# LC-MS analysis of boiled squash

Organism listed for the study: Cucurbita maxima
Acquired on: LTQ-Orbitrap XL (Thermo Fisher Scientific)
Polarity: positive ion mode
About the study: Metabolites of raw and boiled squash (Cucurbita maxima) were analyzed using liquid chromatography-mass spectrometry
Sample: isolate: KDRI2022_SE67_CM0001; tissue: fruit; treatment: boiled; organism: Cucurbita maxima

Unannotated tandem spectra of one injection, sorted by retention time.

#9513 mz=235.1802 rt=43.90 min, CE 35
mz,intensity
86.042,999
87.053,45

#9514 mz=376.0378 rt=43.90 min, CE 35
mz,intensity
307.951,999
308.976,61

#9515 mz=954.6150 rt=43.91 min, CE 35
mz,intensity
333.307,20
335.325,67
337.384,35
503.556,27
521.434,39
595.459,185
613.396,999
757.174,41

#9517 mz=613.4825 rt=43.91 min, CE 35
mz,intensity
213.125,47
241.152,67
259.284,41
261.269,46
315.297,47
317.386,41
323.334,44
333.290,63
335.340,108
337.349,96
341.328,45
351.388,49
355.359,41
475.395,49
489.344,110
503.447,212
511.444,45
515.408,46
517.496,70
521.485,443
529.495,76
531.354,46
539.392,251
543.430,83
557.363,115
559.497,41
577.503,59
595.440,999

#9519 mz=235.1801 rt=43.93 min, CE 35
mz,intensity
86.035,999
87.045,56

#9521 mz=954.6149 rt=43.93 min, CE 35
mz,intensity
333.369,24
335.310,63
337.346,33
503.477,30
521.386,39
539.554,22
543.474,20
595.555,167
613.414,999
757.204,41

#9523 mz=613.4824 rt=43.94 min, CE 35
mz,intensity
241.300,51
259.301,50
261.327,49
317.304,37
327.281,41
333.383,64
335.299,103
337.293,84
355.352,42
369.275,43
383.377,40
437.389,42
451.332,48
475.344,44
485.336,40
489.400,115
501.494,48
503.439,223
515.512,37
517.516,71
521.460,462
529.444,94
539.541,246
543.323,72
557.365,71
559.514,42
577.556,74
595.516,999

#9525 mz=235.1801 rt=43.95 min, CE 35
mz,intensity
86.059,999
86.996,48

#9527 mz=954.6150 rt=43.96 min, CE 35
mz,intensity
333.226,22
335.344,66
337.277,30
503.514,35
521.435,31
539.548,25
595.430,163
613.402,999
757.206,48

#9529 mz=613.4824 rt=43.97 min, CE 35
mz,intensity
261.269,47
315.360,43
323.324,47
333.377,47
335.377,121
337.355,125
351.361,47
355.357,48
383.292,47
429.464,41
433.448,41
475.422,67
477.446,41
485.481,40
489.498,115
491.398,42
501.415,41
503.427,237
515.446,67
517.435,65
521.370,467
529.462,81
539.492,294
543.474,90
557.420,69
559.572,46
577.422,65
595.417,999

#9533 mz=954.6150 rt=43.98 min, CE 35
mz,intensity
335.266,65
337.356,31
503.512,26
521.469,32
595.539,166
613.433,999
757.483,27

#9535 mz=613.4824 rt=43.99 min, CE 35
mz,intensity
241.185,35
297.231,40
309.285,36
315.257,43
317.341,48
333.413,45
335.347,87
337.369,104
341.352,39
355.394,40
447.342,38
475.438,62
477.416,36
489.503,117
503.506,195
515.495,43
517.543,60
521.407,438
525.328,48
529.515,69
531.410,36
539.486,271
543.517,83
557.388,81
559.470,40
571.408,35
577.525,57
595.451,999

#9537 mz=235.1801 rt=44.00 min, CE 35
mz,intensity
86.026,999
87.133,54

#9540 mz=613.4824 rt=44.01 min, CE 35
mz,intensity
241.146,52
333.287,68
335.291,119
337.325,104
355.323,56
397.322,52
398.277,44
399.386,50
437.323,52
449.379,49
450.354,62
475.427,55
489.389,112
491.399,48
503.471,216
504.450,46
515.444,52
517.337,68
521.444,378
522.607,150
529.411,53
531.398,48
539.461,213
540.427,94
543.323,67
577.447,85
595.471,999
596.495,245

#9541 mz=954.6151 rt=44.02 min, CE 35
mz,intensity
313.314,125
329.290,71
522.534,42
597.405,75
613.626,999
627.491,79
671.281,113
672.855,112
676.710,365
699.472,110
849.329,241
896.660,208
910.181,168

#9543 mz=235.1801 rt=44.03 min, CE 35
mz,intensity
86.038,999
87.091,57

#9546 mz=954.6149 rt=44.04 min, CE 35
mz,intensity
333.233,21
335.380,64
337.378,24
503.401,25
521.377,30
539.516,24
595.424,147
613.427,999
757.297,43

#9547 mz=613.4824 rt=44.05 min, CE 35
mz,intensity
259.263,54
261.251,46
299.281,45
317.261,56
323.360,47
333.352,91
335.376,76
337.361,114
341.320,47
351.411,47
355.339,42
383.358,44
451.330,46
471.428,42
475.350,59
489.530,100
503.471,239
517.510,67
521.376,479
525.266,41
529.507,79
531.456,53
539.490,266
543.359,51
557.569,123
571.373,44
577.467,60
595.397,999

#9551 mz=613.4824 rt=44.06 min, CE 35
mz,intensity
241.213,49
323.368,48
333.205,73
335.257,96
337.349,100
355.426,52
369.422,57
397.383,69
398.461,51
399.390,61
449.267,53
450.302,70
475.494,52
489.428,84
503.370,218
504.443,50
517.509,61
521.433,390
522.449,119
529.403,72
531.557,56
539.428,221
540.425,93
543.277,75
557.417,94
577.501,74
595.452,999
596.487,253

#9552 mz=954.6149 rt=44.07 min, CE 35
mz,intensity
333.348,24
335.270,70
337.330,23
503.397,27
521.634,31
595.442,158
613.427,999
757.434,44

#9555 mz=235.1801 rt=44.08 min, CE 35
mz,intensity
86.026,999
87.069,50

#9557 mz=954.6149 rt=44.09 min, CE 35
mz,intensity
335.312,69
337.326,32
503.388,27
521.551,29
539.467,28
595.492,142
613.443,999
757.295,36

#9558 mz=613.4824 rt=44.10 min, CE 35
mz,intensity
241.274,43
333.241,77
335.333,104
341.326,42
369.328,50
397.238,52
399.278,41
450.330,42
451.376,57
475.421,59
487.267,45
489.366,94
501.410,42
503.467,135
504.436,46
517.502,48
521.416,415
522.486,128
529.341,85
531.377,49
539.391,192
540.401,85
543.397,106
557.561,68
559.472,50
577.421,86
595.453,999
596.455,281

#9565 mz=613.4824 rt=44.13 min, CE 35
mz,intensity
255.315,38
259.274,49
261.265,48
297.332,44
315.295,46
323.364,42
335.331,131
337.409,93
341.349,44
355.391,42
383.380,51
461.381,51
475.306,77
489.466,117
491.531,40
503.464,254
515.423,44
517.328,59
521.416,450
529.489,82
531.403,43
539.552,285
543.432,85
557.549,95
559.501,42
577.510,84
594.913,45
595.554,999

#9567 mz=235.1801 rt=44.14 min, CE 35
mz,intensity
86.068,999
87.126,61

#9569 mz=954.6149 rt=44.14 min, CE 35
mz,intensity
335.320,67
337.385,29
503.485,29
521.449,35
539.332,25
543.376,20
595.433,164
613.422,999
757.310,42

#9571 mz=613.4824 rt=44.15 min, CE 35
mz,intensity
213.203,45
241.213,59
259.280,44
261.257,47
315.321,41
317.304,41
335.310,119
337.390,108
341.292,40
351.348,44
355.364,53
383.430,43
433.431,42
437.433,39
475.409,65
489.268,104
501.477,44
503.440,236
515.377,40
517.484,51
521.494,458
529.298,88
531.487,44
539.407,249
543.462,97
557.486,113
577.434,60
595.449,999

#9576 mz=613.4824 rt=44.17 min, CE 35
mz,intensity
241.267,41
259.284,40
315.325,55
317.369,45
333.411,84
337.375,63
355.352,40
397.359,41
399.404,43
449.408,39
451.383,44
475.324,67
489.450,109
503.452,150
504.516,44
517.470,60
521.474,390
522.540,117
529.388,71
531.572,40
539.436,190
540.488,89
543.329,65
557.547,64
567.466,42
577.356,57
595.420,999
596.539,290

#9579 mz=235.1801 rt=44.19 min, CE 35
mz,intensity
86.045,999
87.069,54

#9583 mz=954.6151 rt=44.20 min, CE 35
mz,intensity
337.347,299
539.448,488
580.500,293
630.301,259
657.489,444
660.262,615
671.636,266
674.562,321
675.629,453
698.129,999
731.523,343
816.810,353
825.484,243
842.524,432
865.725,337
866.426,466
936.434,886
